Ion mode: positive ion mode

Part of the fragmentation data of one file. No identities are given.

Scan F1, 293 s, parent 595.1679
595.1672	100

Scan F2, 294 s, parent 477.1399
477.1418	100

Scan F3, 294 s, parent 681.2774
259.1082	46
301.1186	73
319.1294	100
337.1402	48
681.2786	24

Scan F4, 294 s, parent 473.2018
473.2021	100

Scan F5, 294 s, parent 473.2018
207.1387	100
225.1496	34

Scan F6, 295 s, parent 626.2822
626.2848	100

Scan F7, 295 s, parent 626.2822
119.0489	15
151.0756	16
161.0598	11
179.0709	25
181.0862	14
205.0871	21
224.1060	9
235.0978	9
385.1674	11
626.2864	100

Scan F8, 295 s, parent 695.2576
695.2610	100

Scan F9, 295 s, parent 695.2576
166.0863	30
190.0504	89
287.1037	23
299.1403	47
300.1116	46
318.1226	100
335.1248	22
336.1334	64
343.1305	31
695.2596	26

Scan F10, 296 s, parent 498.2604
498.2596	100

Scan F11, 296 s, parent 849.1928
849.1932	100

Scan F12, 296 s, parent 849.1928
162.0312	13
241.0171	5
297.0773	9
327.0881	74
351.0883	20
393.0993	5
411.1096	7
429.1206	14
729.1508	12
849.1960	100

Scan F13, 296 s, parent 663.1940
663.1979	100

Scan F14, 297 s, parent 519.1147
519.1147	100

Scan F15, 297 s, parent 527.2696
54.0095	100
68.0123	15
231.0503	7
249.0612	8
344.0881	8
400.2186	52
401.2213	9
418.1349	11
423.0900	8
527.2697	12

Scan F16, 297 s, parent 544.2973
544.2988	100

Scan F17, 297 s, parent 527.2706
527.2709	100

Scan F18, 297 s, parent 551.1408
551.1404	100

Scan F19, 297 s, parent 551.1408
287.0573	100
419.1007	6

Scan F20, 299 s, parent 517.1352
517.1383	100

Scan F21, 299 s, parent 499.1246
499.1254	100

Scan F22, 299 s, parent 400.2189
400.2188	100

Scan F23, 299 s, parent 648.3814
648.3812	100

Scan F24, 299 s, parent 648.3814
631.3567	82
648.3815	100

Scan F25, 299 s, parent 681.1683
681.1696	100

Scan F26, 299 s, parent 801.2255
801.2256	100

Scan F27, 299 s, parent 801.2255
175.0403	10
207.0670	42
283.0619	10
313.0732	25
337.0729	11
369.1207	6
397.0948	7
415.1057	12
433.1159	24
801.2294	100

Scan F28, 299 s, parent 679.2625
679.2642	100

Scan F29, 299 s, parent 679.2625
190.0512	7
259.1095	45
273.1248	4
299.1413	5
301.1210	75
319.1315	100
337.1426	51
617.2685	8
661.2563	5
679.2661	15

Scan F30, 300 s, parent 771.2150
771.2181	100

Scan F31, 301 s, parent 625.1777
625.1801	100

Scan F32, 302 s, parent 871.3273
871.3290	100

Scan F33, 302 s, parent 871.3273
166.0879	8
172.0410	8
204.0682	90
318.1246	7
325.1224	21
357.1497	100
487.1773	45
519.2050	86
836.3250	22
871.3378	37

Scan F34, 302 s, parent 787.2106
787.2106	100

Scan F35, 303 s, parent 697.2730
697.2724	100

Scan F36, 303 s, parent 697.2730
140.0702	27
172.0391	17
204.0659	90
206.0812	26
300.1124	18
313.1189	44
318.1218	30
345.1459	100
662.2609	49
697.2740	15

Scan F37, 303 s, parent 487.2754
73.0284	100
89.0597	63
133.0872	78
459.2793	54
487.2781	87

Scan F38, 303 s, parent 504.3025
504.3012	100

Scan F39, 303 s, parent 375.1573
54.0094	100
68.0123	15
213.1862	9
220.1712	5
227.1756	5
343.1309	5
355.1430	28
357.1472	8
363.1934	6
375.1580	27

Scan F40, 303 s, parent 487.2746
54.0094	100
68.0121	14
227.1723	6
248.1319	5
287.0555	21
400.2174	10
414.1963	6
419.0970	22
475.2166	9
487.2745	30

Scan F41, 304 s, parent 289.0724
289.0753	100

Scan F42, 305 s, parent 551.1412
551.1409	100

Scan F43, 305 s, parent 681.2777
681.2774	100

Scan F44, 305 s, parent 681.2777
204.0659	6
259.1085	45
273.1237	5
301.1193	72
319.1300	100
337.1404	50
345.1461	5
681.2780	22

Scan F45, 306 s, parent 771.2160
771.2155	100

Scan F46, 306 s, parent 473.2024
473.2026	100

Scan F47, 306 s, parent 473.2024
123.0440	7
189.1278	8
207.1385	100
225.1498	15

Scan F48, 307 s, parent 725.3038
725.3052	100

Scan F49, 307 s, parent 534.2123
534.2130	100

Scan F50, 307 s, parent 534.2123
177.0329	24
284.1329	8
302.1429	10
312.1270	8
405.1709	16
459.1821	6
534.2142	100

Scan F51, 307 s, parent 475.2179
475.2179	100

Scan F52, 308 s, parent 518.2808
73.0284	28
103.0392	20
473.2609	23
501.2582	22
518.2859	100

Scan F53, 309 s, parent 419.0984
419.0992	100

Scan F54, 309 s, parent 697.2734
697.2729	100

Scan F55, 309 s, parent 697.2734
140.0710	23
172.0396	13
204.0665	77
206.0816	25
300.1133	13
313.1198	28
318.1222	23
345.1466	100
662.2620	31
697.2764	11

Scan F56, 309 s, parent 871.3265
871.3245	100

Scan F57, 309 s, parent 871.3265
166.0864	8
172.0400	9
204.0663	94
318.1205	8
325.1193	28
357.1464	100
487.1723	59
519.2000	82
836.3151	27
871.3281	35

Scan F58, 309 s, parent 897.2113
897.2108	100

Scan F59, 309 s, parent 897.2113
287.0576	95
449.1122	100

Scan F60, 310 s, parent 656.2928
656.2950	100
